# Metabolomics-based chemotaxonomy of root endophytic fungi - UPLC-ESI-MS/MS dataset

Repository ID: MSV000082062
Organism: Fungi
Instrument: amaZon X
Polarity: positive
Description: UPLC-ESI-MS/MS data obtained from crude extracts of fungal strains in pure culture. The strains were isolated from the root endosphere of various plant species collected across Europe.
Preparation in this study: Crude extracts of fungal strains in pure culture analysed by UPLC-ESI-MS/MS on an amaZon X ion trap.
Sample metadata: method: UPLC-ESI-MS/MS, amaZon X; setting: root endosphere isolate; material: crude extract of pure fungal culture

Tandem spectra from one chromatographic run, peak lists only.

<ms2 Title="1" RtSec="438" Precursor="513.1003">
<mz_array>275.0562 355.1085 369.1895 370.1466 387.1718 388.1577 389.0403 403.1001 413.1750 441.1399 455.2354 456.2843 467.2547 477.2040 479.2340 493.1997 494.1813 495.2167 496.1236 497.1525 502.6873 511.2221</mz_array>
<intensity_array>3.3 2.2 8.1 2.3 100.0 19.8 2.4 2.8 5.4 3.1 10.1 2.8 2.0 6.0 2.7 2.2 3.6 19.8 2.5 2.7 2.5 33.9</intensity_array>
</ms2>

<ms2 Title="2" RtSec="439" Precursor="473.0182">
<mz_array>163.1849 189.1019 229.2269 251.1841 253.1339 267.0707 269.1735 271.1143 273.1337 277.2468 295.0776 309.0407 311.0888 313.1125 329.1611 330.1095 347.1351 349.1099 353.1506 371.2014 377.1271 383.1760 385.1537 399.1149 407.2509 409.1712 417.1816 419.2537 435.2320 436.2274 437.2269 453.2031 454.1843 454.7295 455.2276 456.1872</mz_array>
<intensity_array>5.3 9.3 4.9 5.9 6.0 4.9 7.2 17.4 6.9 6.0 6.6 5.1 14.8 6.6 100.0 8.8 21.7 5.2 6.0 5.6 5.5 7.7 5.0 5.1 6.4 11.0 8.0 22.4 25.3 12.2 34.0 92.6 13.3 5.8 85.3 22.6</intensity_array>
</ms2>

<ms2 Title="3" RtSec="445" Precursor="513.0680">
<mz_array>261.1167 265.0367 273.0528 338.2069 368.1168 369.1930 370.1511 371.2178 380.3036 383.0531 385.1906 387.1303 388.2083 389.3039 395.2069 398.9603 409.0972 413.1659 423.2162 451.1721 455.2943 465.2348 467.1909 477.1971 481.1347 493.1611 494.1790 495.1980 496.2392 497.1794 497.8035 502.0891 503.2005 503.7102 503.9905 511.2117</mz_array>
<intensity_array>2.2 2.3 2.0 2.9 2.3 15.9 4.0 3.5 2.1 2.1 4.2 18.1 4.8 2.6 3.3 2.2 4.4 3.8 2.2 2.4 3.4 4.6 8.2 4.5 2.5 22.6 11.1 43.4 5.3 12.0 2.4 2.1 2.5 2.5 3.8 100.0</intensity_array>
</ms2>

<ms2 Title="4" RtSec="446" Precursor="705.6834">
<mz_array>300.0005 301.9847 317.9499 319.9659 344.0338 346.0199 360.0131 362.0235 378.0140 379.0123 379.9670 388.0205 402.0700 403.0331 404.0804 418.0617 419.0632 419.9912 460.0642 461.0328 462.0462 463.0121 463.9851 478.0721 479.0536 480.0174 506.0091 507.0746 508.0119 560.1102 562.0027 578.0653 579.0347 580.0464 605.1259 677.2802</mz_array>
<intensity_array>5.7 8.3 11.3 6.3 17.7 8.6 5.2 5.9 13.2 5.6 5.3 5.3 25.9 8.0 11.4 50.1 10.8 17.9 48.1 8.9 84.9 11.3 13.1 100.0 14.6 37.5 42.8 6.0 12.8 13.8 7.5 97.6 28.1 30.6 12.3 7.2</intensity_array>
</ms2>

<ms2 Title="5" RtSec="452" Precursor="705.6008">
<mz_array>302.0295 318.0104 344.0007 360.0284 362.0077 377.9624 379.9779 402.0488 403.9803 406.0898 418.0320 419.0364 420.0898 460.0628 461.0575 462.0635 463.0487 464.0695 478.0515 479.0225 480.0446 506.0681 507.0364 508.0794 560.0670 562.0558 578.0654 579.0740 580.0238 587.1097 605.1460 607.1176 677.2358 678.3008 687.1879 689.1509</mz_array>
<intensity_array>7.9 4.2 13.3 4.6 4.2 7.5 5.5 22.9 7.6 4.2 40.6 12.5 17.4 40.5 9.2 58.6 7.5 14.0 91.5 19.6 32.1 35.1 5.9 13.3 11.8 8.0 100.0 25.9 30.1 7.3 10.6 4.8 9.9 5.5 6.5 3.9</intensity_array>
</ms2>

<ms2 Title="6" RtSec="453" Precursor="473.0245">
<mz_array>201.0585 223.1632 241.0545 245.1238 251.1655 255.0766 267.0185 273.1505 275.0856 309.1780 311.1434 329.2063 331.1151 347.1387 349.1223 355.1311 357.2285 369.1035 373.1407 383.2003 401.1995 407.2741 409.2350 411.3533 419.2112 420.2037 425.2328 435.2048 436.1672 437.2428 438.2178 443.3397 453.2026 454.1794 455.2385 456.2004</mz_array>
<intensity_array>7.5 8.8 6.8 7.1 9.3 9.1 7.6 9.2 7.7 7.2 9.6 12.6 8.8 12.8 7.1 7.3 9.2 8.0 9.3 9.7 10.6 12.7 8.3 8.1 10.3 7.6 8.9 39.8 17.1 34.4 11.8 8.7 100.0 26.3 72.0 28.9</intensity_array>
</ms2>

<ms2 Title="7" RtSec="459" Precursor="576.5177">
<mz_array>193.0030 231.0158 251.0394 253.0310 256.0458 313.1011 316.0541 331.0998 334.0844 356.1038 358.0795 359.1325 376.0602 398.1702 413.0935 415.8304 416.1293 417.0210 430.1301 431.1841 440.0923 457.1266 458.1106 459.1507 462.2058 477.1043 499.2384 504.1157 505.1206 516.1333 517.1237 530.6468 533.1670 557.0447 558.1930 559.1381</mz_array>
<intensity_array>6.6 14.3 6.7 8.6 7.3 24.6 12.0 32.3 6.9 7.0 95.8 16.4 10.7 40.1 7.1 7.9 35.9 6.8 11.9 19.2 7.6 7.4 100.0 19.5 7.1 13.0 7.1 35.3 8.5 16.5 7.6 7.0 7.3 15.1 54.3 14.7</intensity_array>
</ms2>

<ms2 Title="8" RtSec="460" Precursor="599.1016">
<mz_array>193.9906 237.0005 284.2300 295.0972 313.1781 353.0640 354.0392 355.0646 356.0529 362.0523 363.0735 435.0804 452.0968 467.2870 471.1485 472.1554 480.1148 481.1526 482.1688 492.9770 510.1568 511.2581 512.2046 513.1802 516.2727 524.0847 537.1451 538.0447 539.1066 555.2252 570.0883 579.1735 580.3446 581.0702 591.4299 597.2518</mz_array>
<intensity_array>3.9 9.7 3.6 4.4 3.4 30.8 3.6 25.7 7.8 6.9 3.1 3.2 3.2 3.1 49.6 16.2 100.0 33.2 4.4 3.1 4.7 3.7 6.8 2.8 2.6 2.9 4.7 3.3 4.2 11.4 4.1 4.7 4.5 11.9 2.7 4.5</intensity_array>
</ms2>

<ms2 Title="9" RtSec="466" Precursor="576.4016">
<mz_array>184.0103 231.0246 238.0166 245.0028 271.0870 295.1111 298.1109 313.0786 314.0451 331.1111 332.0404 358.1119 359.1183 398.1355 399.1395 413.2033 416.1256 417.1003 430.1030 431.1688 458.2053 459.1248 476.1887 495.1923 498.1518 499.2297 503.1142 504.1767 505.2591 514.1388 516.2528 531.0063 539.0477 556.8264 558.1516 559.2042</mz_array>
<intensity_array>5.4 8.3 4.3 4.2 13.4 7.9 5.5 48.2 5.0 18.1 4.5 78.9 12.1 32.6 4.9 5.7 20.7 6.1 6.7 4.4 44.0 14.0 5.1 4.5 6.8 5.0 4.2 12.1 5.1 4.5 5.6 12.3 4.4 5.7 100.0 21.7</intensity_array>
</ms2>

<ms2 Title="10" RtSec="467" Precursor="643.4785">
<mz_array>335.1155 398.0276 449.1491 453.0238 457.1028 474.1788 517.9594 525.1333 528.1786 529.3099 536.5222 537.2602 539.0310 543.1729 543.9897 555.1992 556.7095 557.1289 558.2654 565.0446 579.4237 580.0787 581.3027 583.1356 584.1619 585.0430 596.0214 599.2294 600.2375 613.1013 615.2788 615.9954 624.0374 625.2440 626.2061 634.6181</mz_array>
<intensity_array>12.1 12.3 11.9 23.6 14.4 19.0 18.2 19.6 20.8 17.5 13.3 14.0 13.8 12.0 14.5 17.9 13.2 46.1 13.2 12.2 17.5 12.9 25.2 27.7 29.2 16.1 16.4 100.0 22.7 13.4 74.5 36.4 44.9 33.6 44.1 25.5</intensity_array>
</ms2>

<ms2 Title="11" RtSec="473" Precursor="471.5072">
<mz_array>241.1419 267.0790 269.0259 271.2195 275.1241 281.1662 293.0919 297.1601 311.1714 313.2067 327.1352 328.0853 329.1260 335.0914 337.1939 341.2579 343.2654 355.1850 366.1069 381.1981 387.1028 389.1847 399.2127 401.1520 407.3178 409.2242 417.1592 418.2611 435.2361 436.2379 437.0919 437.2635 452.1416 453.2272 454.1751 455.2278</mz_array>
<intensity_array>5.7 4.2 4.3 7.5 4.2 5.6 7.4 5.0 4.7 7.9 17.3 4.5 5.1 4.4 4.8 7.7 4.2 9.4 5.5 5.8 4.8 5.3 4.4 8.2 5.6 6.5 4.6 5.7 42.0 9.6 8.9 5.1 6.7 100.0 28.8 16.4</intensity_array>
</ms2>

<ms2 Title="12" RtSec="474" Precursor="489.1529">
<mz_array>177.0956 189.0846 201.1002 203.0719 215.1132 251.0526 271.2083 279.0308 295.1635 311.1267 327.1247 329.1443 331.2068 365.1711 371.1410 372.1899 383.1678 401.0951 402.1504 411.0797 417.1180 419.1374 429.2080 433.0622 435.2096 436.2335 441.3209 445.2374 451.2538 452.2361 453.2818 454.2057 469.2198 470.1709 471.1927 472.1974</mz_array>
<intensity_array>3.7 4.0 3.6 4.9 4.2 4.8 5.0 4.6 6.2 4.2 3.7 7.6 5.4 3.5 4.1 4.5 3.5 3.6 4.0 6.6 4.2 14.5 4.7 3.9 12.1 4.2 5.8 5.3 22.3 3.9 26.8 13.0 78.4 27.6 100.0 16.6</intensity_array>
</ms2>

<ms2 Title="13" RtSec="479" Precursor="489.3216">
<mz_array>145.1091 205.0635 215.1823 251.1222 255.0708 275.2060 293.0951 295.1841 297.1368 311.1095 327.1495 329.1118 347.1374 348.1036 359.1544 365.1385 383.1588 389.2470 401.1570 407.2158 412.2693 413.1836 417.2311 419.1667 425.2510 429.2216 433.2073 435.2429 436.2099 443.2408 453.2127 454.1492 469.2703 470.2051 471.2097 472.2094</mz_array>
<intensity_array>3.7 3.9 3.9 5.3 3.7 3.6 3.9 3.8 3.6 7.1 4.1 6.2 27.7 4.4 3.6 8.0 5.4 5.7 8.4 6.5 4.1 3.9 6.8 10.8 7.7 8.2 3.8 25.7 10.2 6.3 45.3 12.0 15.8 5.7 100.0 28.7</intensity_array>
</ms2>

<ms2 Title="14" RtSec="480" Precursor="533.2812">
<mz_array>267.0788 295.0944 301.1297 309.0729 311.0693 336.9949 339.0910 347.1050 373.1025 375.1876 389.1713 390.1312 391.1053 399.2185 401.1261 403.1562 407.1494 409.1639 417.2399 428.1289 429.2100 435.1889 436.1868 444.1546 445.1452 453.2221 455.2654 461.1790 471.1913 472.2346 487.2137 496.2308 497.1595 514.2271 515.2109 516.2262</mz_array>
<intensity_array>4.6 5.1 5.5 10.6 4.4 3.7 3.7 4.9 4.9 3.6 9.4 6.5 9.0 4.3 3.7 4.3 4.3 3.7 11.2 4.0 4.3 26.3 4.4 4.0 7.4 16.6 4.4 3.8 16.3 6.8 5.5 7.3 21.9 24.0 100.0 23.3</intensity_array>
</ms2>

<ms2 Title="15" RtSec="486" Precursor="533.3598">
<mz_array>223.1068 225.0858 231.1043 233.1654 239.1280 242.9821 257.1411 267.0818 295.1614 311.0922 333.1933 347.2109 365.1612 375.1133 389.1852 390.1573 391.1176 409.0897 417.1693 427.2197 431.1485 435.2086 445.0603 449.0846 454.1638 471.2079 479.1846 487.2553 496.2423 497.2234 498.1996 503.3273 514.1827 515.2227 516.2058 517.1927</mz_array>
<intensity_array>10.8 23.4 19.8 11.0 12.9 10.8 11.6 21.4 17.8 17.2 14.4 11.6 23.3 26.5 13.8 10.3 10.9 11.1 22.8 17.4 14.4 29.0 15.3 13.2 9.9 10.2 12.1 10.6 25.2 48.3 22.7 10.8 38.3 100.0 32.1 9.9</intensity_array>
</ms2>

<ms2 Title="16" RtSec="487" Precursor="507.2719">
<mz_array>365.1376 367.1307 383.1405 411.2129 435.2326 453.2424 454.2520 471.2568 472.2739 487.2288 489.2376 490.2048 491.1969</mz_array>
<intensity_array>3.6 2.4 2.3 2.1 2.0 5.8 3.9 27.1 8.1 5.8 100.0 30.3 2.5</intensity_array>
</ms2>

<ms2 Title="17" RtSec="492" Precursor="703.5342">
<mz_array>271.1370 313.0719 316.1174 358.0472 398.1606 399.1558 413.1168 414.0823 443.1975 458.1903 461.1491 498.1567 516.1426 543.1454 558.1779 559.1387 575.0986 576.1699 577.2305 585.1692 586.1851 587.2191 603.1672 604.2170 643.2539 644.1767 675.2357 676.2599 685.2202 686.1846</mz_array>
<intensity_array>4.2 10.5 2.3 10.5 5.4 2.1 2.8 2.1 4.4 9.5 2.4 3.2 6.2 5.3 65.9 15.5 3.4 35.0 9.9 100.0 32.8 9.1 18.8 3.9 9.6 3.0 14.8 3.8 35.2 7.5</intensity_array>
</ms2>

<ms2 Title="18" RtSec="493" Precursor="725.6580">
<mz_array>337.1005 453.1403 454.1165 455.0839 462.1685 464.1179 480.1470 482.1407 483.0888 580.1488 581.1860 582.1201 598.1556 599.1704 600.0603 607.1205 697.1785 709.2756</mz_array>
<intensity_array>11.5 23.4 5.2 2.4 3.4 8.3 6.4 18.8 3.7 37.8 9.1 3.3 100.0 36.9 3.8 5.8 7.3 2.4</intensity_array>
</ms2>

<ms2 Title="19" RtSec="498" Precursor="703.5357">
<mz_array>238.0950 313.1617 358.0458 359.1854 376.1790 398.0573 399.1006 413.0266 416.1347 443.1732 444.2678 458.0494 498.1894 503.1492 504.1637 558.1805 559.1997 575.1410 576.1695 577.1733 583.1310 585.1616 586.1689 587.1412 603.1580 604.2042 643.2297 644.1828 675.2386 676.2355 685.2576 686.1916 694.9282</mz_array>
<intensity_array>3.0 4.6 7.6 3.5 2.1 6.9 3.5 2.5 2.7 3.6 2.1 3.9 6.1 2.0 2.0 46.3 14.4 2.3 37.8 10.2 2.8 100.0 34.8 3.8 17.6 4.3 8.3 3.8 16.6 4.9 43.1 9.3 2.9</intensity_array>
</ms2>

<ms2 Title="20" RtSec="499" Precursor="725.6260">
<mz_array>293.0384 337.0838 453.1317 454.1057 464.1266 480.1784 482.1835 483.1149 580.1594 581.1289 598.1409 599.1824 600.1357 607.1600 697.2610 698.2618 709.2875</mz_array>
<intensity_array>2.5 10.2 19.3 4.0 3.8 3.6 15.3 6.3 32.1 6.8 100.0 28.1 6.3 4.2 8.8 2.5 4.8</intensity_array>
</ms2>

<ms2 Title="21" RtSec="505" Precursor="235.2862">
<mz_array>117.1218 119.1542 123.1384 131.1230 133.1236 135.0971 139.0308 141.0463 142.0875 144.1254 145.1047 147.1102 149.0612 151.1530 157.1315 159.1062 161.0871 162.1065 165.1247 174.1024 175.0878 176.1165 179.1101 185.0628 187.0990 188.1055 189.0994 191.1030 193.1081 202.0532 203.0857 207.1094 217.1082</mz_array>
<intensity_array>10.0 16.7 2.9 21.8 15.3 8.6 7.9 7.8 5.2 17.6 2.5 36.7 3.5 14.8 45.9 100.0 14.0 6.5 5.4 3.8 73.5 39.5 11.8 51.1 3.9 2.5 81.5 78.9 21.0 6.6 78.3 30.2 23.3</intensity_array>
</ms2>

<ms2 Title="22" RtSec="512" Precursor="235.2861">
<mz_array>105.0703 117.0489 119.0748 121.0201 131.0941 135.0119 139.0326 141.1031 144.0261 147.0780 148.9343 151.0781 152.9632 157.0858 159.0834 161.0412 162.0641 163.0712 164.0218 164.9544 167.0015 171.0740 174.0419 175.0201 176.0860 179.0915 185.0353 189.0628 191.1060 193.0952 202.0310 203.0355 207.0594 207.1952 207.9159 217.1000</mz_array>
<intensity_array>5.7 9.5 8.1 5.4 21.7 8.2 12.4 5.4 20.2 22.4 6.2 12.5 3.9 50.5 100.0 10.1 4.1 4.4 6.7 6.2 7.4 5.3 6.1 54.2 37.8 17.9 64.6 73.8 74.2 19.1 4.3 59.0 22.8 5.9 3.5 14.5</intensity_array>
</ms2>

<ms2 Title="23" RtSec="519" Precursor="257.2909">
<mz_array>143.1154 147.0669 159.1000 159.9903 187.0724 188.9904 209.0530 210.9906 214.0264 214.9906 231.8592 236.9953</mz_array>
<intensity_array>7.2 15.3 5.2 9.0 100.0 5.9 9.0 14.8 14.8 8.2 6.4 6.8</intensity_array>
</ms2>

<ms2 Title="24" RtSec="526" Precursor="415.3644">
<mz_array>119.0744 120.1128 126.9884 133.0940 144.8348 151.0118 211.0843 246.9686 259.0262 277.0832 279.0113 295.0240 296.1388 352.0533 356.8031 397.1576 398.1327 399.2171 407.2406</mz_array>
<intensity_array>100.0 9.4 7.0 12.3 2.2 3.1 2.4 5.3 2.5 10.0 3.0 21.8 2.3 2.3 2.3 13.9 5.9 2.0 2.0</intensity_array>
</ms2>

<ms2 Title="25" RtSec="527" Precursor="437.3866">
<mz_array>201.0549 229.0793 241.1037 251.1191 253.0385 257.1075 265.0794 267.1427 275.1002 277.1819 278.9841 295.0327 297.0990 303.0552 304.0977 307.1419 317.1807 321.0893 325.2264 329.1782 332.1149 335.9314 349.0938 377.2551 379.1333 391.0784 401.2274 407.0772 408.1694 417.2241 418.1977 419.2022 420.3065 421.1875 421.3127 425.9905</mz_array>
<intensity_array>7.7 20.6 8.6 7.8 9.3 7.7 11.0 12.3 9.0 8.4 15.3 11.1 7.9 100.0 7.9 7.9 11.3 10.0 7.8 14.3 7.8 7.7 10.9 14.5 8.7 12.5 24.2 10.7 9.9 17.7 12.4 80.3 26.5 45.9 11.1 11.3</intensity_array>
</ms2>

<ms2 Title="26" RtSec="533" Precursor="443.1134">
<mz_array>145.0866 163.0879 173.1237 181.0720 183.1459 197.0245 225.0948 227.1158 237.1803 251.0930 261.0713 265.1022 273.1492 283.1639 285.2592 291.1714 301.1007 311.1759 315.2287 316.1982 317.1636 319.1587 341.1233 343.2298 349.2263 353.1949 397.2773 398.1990 399.2442 405.2261 407.2751 416.2700 423.2600 424.2968 425.2715 426.2608</mz_array>
<intensity_array>2.5 2.2 2.8 2.4 2.9 2.8 4.3 2.9 3.9 2.8 3.2 5.1 2.4 8.7 2.4 2.9 7.7 2.5 100.0 22.8 3.9 3.1 2.3 5.5 5.5 2.4 23.4 4.0 12.4 3.6 15.1 2.3 24.6 7.5 56.0 18.2</intensity_array>
</ms2>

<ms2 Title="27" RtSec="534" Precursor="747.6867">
<mz_array>302.0117 341.9781 343.9753 346.0145 356.0581 357.0519 358.0242 360.0687 375.0225 384.0560 386.1009 389.9771 402.0459 404.0460 444.0804 445.0872 446.0479 460.0413 461.0281 462.0546 504.0648 505.0456 506.0316 513.2450 520.0542 521.0724 522.0272 602.0847 604.0741 620.0464 621.1190 622.0967 629.0543 647.1187 649.1362 720.2480</mz_array>
<intensity_array>6.3 7.4 16.0 6.5 86.3 19.6 33.8 3.5 3.5 7.2 15.2 4.1 15.1 5.0 100.0 23.1 37.6 63.9 7.6 16.5 75.2 12.7 27.1 3.4 44.1 8.9 14.2 11.3 8.1 18.7 3.9 10.5 5.7 15.7 5.2 3.5</intensity_array>
</ms2>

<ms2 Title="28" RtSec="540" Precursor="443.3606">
<mz_array>157.0578 165.1585 213.1238 225.1168 237.1607 243.1047 259.1129 261.0509 265.2115 267.1425 283.2098 301.1900 311.1762 315.2083 316.2606 323.1354 325.1729 343.2296 355.1040 381.2297 383.6803 389.2587 395.2836 397.2916 399.3220 405.2425 406.2601 407.2460 408.2767 423.2169 424.2582 425.2768 426.2940 427.3044 432.6703 434.7725</mz_array>
<intensity_array>6.6 8.8 7.4 13.7 6.3 13.5 6.1 8.2 8.6 10.9 8.6 9.8 6.2 84.8 17.5 6.2 10.7 8.5 6.9 7.0 7.2 8.8 9.8 36.4 14.6 16.3 8.8 32.4 7.9 75.6 34.6 100.0 33.2 6.6 11.9 7.2</intensity_array>
</ms2>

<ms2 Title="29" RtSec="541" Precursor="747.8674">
<mz_array>302.0071 341.9831 343.9988 346.0396 356.0712 357.1285 358.0650 366.0936 384.0279 385.9749 402.0246 403.9729 437.1566 444.0770 445.0608 446.0374 460.0605 461.0506 462.0563 502.0398 504.0675 505.0741 506.0436 513.1982 520.0468 521.0748 522.0437 548.0173 602.0778 604.0645 620.0021 621.0970 622.1796 629.1562 647.1132 719.0684</mz_array>
<intensity_array>5.6 9.0 15.3 5.0 89.9 15.0 46.9 4.6 9.6 11.7 15.6 5.0 5.8 100.0 22.4 30.8 70.4 14.3 23.5 4.3 84.9 17.3 27.7 6.2 50.4 10.0 12.9 6.3 10.3 8.4 19.5 4.7 8.0 6.4 14.8 5.2</intensity_array>
</ms2>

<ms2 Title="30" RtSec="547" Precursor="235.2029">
<mz_array>105.1331 117.0818 119.1106 131.0821 133.0698 135.1267 139.0426 141.0018 142.0082 144.1102 145.1402 147.0790 148.9530 151.0779 157.0878 159.1409 161.0583 165.1050 167.1095 174.0635 175.0604 176.0614 179.0799 185.0757 188.0349 189.0904 190.1603 191.0881 193.0881 201.0630 202.0104 203.0640 205.0790 207.1014 216.0945 217.0543</mz_array>
<intensity_array>5.4 12.3 14.5 16.1 12.6 6.3 11.1 6.4 4.3 8.8 5.3 35.8 3.6 18.2 46.8 100.0 23.7 12.3 3.6 3.3 55.3 24.8 22.4 39.3 2.9 66.2 2.5 77.7 24.2 3.0 3.0 52.0 3.3 36.1 4.2 18.6</intensity_array>
</ms2>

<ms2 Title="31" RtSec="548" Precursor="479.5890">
<mz_array>176.9906 245.0490 257.0325 267.0909 313.0790 371.1663 372.1553 373.1695 395.7094 421.1749 436.2760 461.3593 463.2285 471.2406</mz_array>
<intensity_array>2.1 15.2 5.9 2.5 3.4 100.0 19.8 2.4 3.9 4.0 2.0 3.6 6.2 2.2</intensity_array>
</ms2>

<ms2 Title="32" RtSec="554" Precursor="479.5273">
<mz_array>245.0304 246.0363 257.0385 258.0534 371.1765 372.2281 420.2484 421.0676 460.2666 462.2699 463.2315</mz_array>
<intensity_array>100.0 14.8 26.9 4.5 16.5 4.3 2.1 2.8 2.8 13.6 5.2</intensity_array>
</ms2>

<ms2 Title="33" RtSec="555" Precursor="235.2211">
<mz_array>105.0571 117.0924 119.0998 121.1435 129.0617 131.0852 133.1024 139.0225 141.0506 142.0254 143.0550 144.0330 147.0696 151.0331 157.0866 158.0671 159.0900 160.0400 161.0844 165.0817 174.0895 175.1158 176.1206 177.0525 179.0119 185.0577 186.0663 189.0978 190.0947 191.1411 193.0835 202.0568 203.0701 205.0612 207.1015 217.0895</mz_array>
<intensity_array>4.0 7.5 14.3 3.3 4.5 20.6 5.0 9.4 8.3 5.2 6.2 8.8 44.9 11.2 35.6 3.2 99.3 4.2 17.7 3.9 4.8 63.2 34.3 3.3 12.4 47.7 3.2 99.7 4.7 100.0 19.9 6.3 62.1 4.1 33.3 20.9</intensity_array>
</ms2>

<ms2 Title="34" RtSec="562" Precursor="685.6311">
<mz_array>227.1320 313.0714 457.2477 530.2027 539.2267 540.1748 541.2254 557.2285 558.1816 559.1537 567.1997 568.1222 585.2258 586.1705 587.1768 614.1375 615.2465 625.1844 629.2341 639.2244 640.1867 641.2752 657.2667 658.1904 659.2589 667.2361</mz_array>
<intensity_array>2.7 2.3 2.1 2.4 4.6 3.0 3.0 21.6 19.8 3.1 4.2 2.5 10.0 28.6 8.0 6.9 3.4 2.6 2.6 6.5 2.4 2.9 100.0 25.0 4.7 5.0</intensity_array>
</ms2>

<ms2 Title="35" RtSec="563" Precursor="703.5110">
<mz_array>503.1612 557.2646 558.1232 559.2408 575.2149 576.2108 585.2134 586.1454 603.1624 604.1321 605.1630 657.2241 659.2609 675.2978 676.2598 685.2160 686.1951 687.1750</mz_array>
<intensity_array>5.1 2.1 4.2 7.1 8.5 5.5 17.8 6.4 100.0 28.1 4.3 3.9 3.8 17.4 5.7 59.1 18.8 5.1</intensity_array>
</ms2>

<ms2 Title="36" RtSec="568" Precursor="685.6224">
<mz_array>227.0725 313.1894 331.0657 398.1508 439.1866 457.1920 468.0855 497.2642 498.1923 499.1877 539.1796 541.1708 557.2027 558.1812 559.2614 567.1318 568.1624 585.1628 586.1595 587.1439 588.1349 597.2217 599.3046 603.2311 614.2014 615.1547 625.1079 629.2850 639.2012 640.2280 641.3272 657.2301 658.2104 659.2830 666.3478 667.1929</mz_array>
<intensity_array>4.7 2.3 3.4 2.8 3.7 2.3 3.9 2.2 2.9 3.6 8.4 3.1 22.2 24.5 7.0 4.6 3.7 11.4 31.5 7.7 2.8 2.1 5.6 2.6 7.1 7.5 2.7 3.6 5.2 7.0 6.4 100.0 23.7 6.4 2.6 6.4</intensity_array>
</ms2>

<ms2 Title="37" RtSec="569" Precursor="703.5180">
<mz_array>467.3077 468.2196 503.2057 558.1757 559.2463 561.2095 563.4907 575.1823 576.2819 577.2489 585.1717 586.1685 603.1848 604.1838 657.2836 659.1771 660.1561 675.2253 676.2229 685.2358 686.1934 687.2657</mz_array>
<intensity_array>4.0 3.5 7.1 4.5 5.2 2.1 2.5 6.7 3.1 2.3 17.8 12.8 100.0 20.1 2.2 2.8 2.5 18.5 6.1 46.6 15.1 2.1</intensity_array>
</ms2>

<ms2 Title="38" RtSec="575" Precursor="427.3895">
<mz_array>173.0661 177.1192 197.0654 207.1222 209.1326 210.0653 215.1544 225.0747 226.1030 227.1295 228.1248 229.1044 243.1062 244.1066 245.1225 249.1560 265.1304 267.1623 269.1104 281.0712 301.0766 307.1732 325.2000 326.2020 327.1608 343.0559 365.2302 379.2000 379.7720 389.2768 391.2449 392.1893 407.2681 408.2506 409.2710 410.3163</mz_array>
<intensity_array>6.1 6.3 7.1 10.8 9.5 6.0 10.5 87.8 9.1 44.8 7.8 6.6 60.1 8.9 65.5 5.9 8.6 7.8 9.1 5.9 8.8 6.9 18.9 5.9 6.0 5.9 19.4 9.1 9.5 14.5 16.5 11.5 49.2 28.1 100.0 24.9</intensity_array>
</ms2>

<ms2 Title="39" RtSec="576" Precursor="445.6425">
<mz_array>145.1086 159.0145 175.0333 185.0291 187.0661 189.0114 203.0297 217.1360 225.1088 227.0778 243.1328 245.0810 246.1770 249.0383 261.1728 263.1314 307.2072 312.2009 325.1686 335.1427 339.1812 362.2331 373.1161 391.2349 395.2734 398.1196 400.2702 401.1965 408.2538 409.1923 426.3449 427.3173 428.2659 429.2367 432.7693 438.7722</mz_array>
<intensity_array>9.0 9.7 16.1 13.4 7.1 9.6 14.0 8.9 18.5 26.9 17.6 57.7 6.8 6.2 15.4 11.1 6.2 6.4 18.0 7.6 10.5 14.9 8.2 6.4 6.2 14.8 6.1 8.7 6.1 21.7 56.0 100.0 38.7 7.2 9.3 8.8</intensity_array>
</ms2>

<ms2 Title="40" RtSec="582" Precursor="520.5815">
<mz_array>184.0321 184.9900 502.2571 503.2771 504.3144</mz_array>
<intensity_array>100.0 2.8 76.5 16.1 3.7</intensity_array>
</ms2>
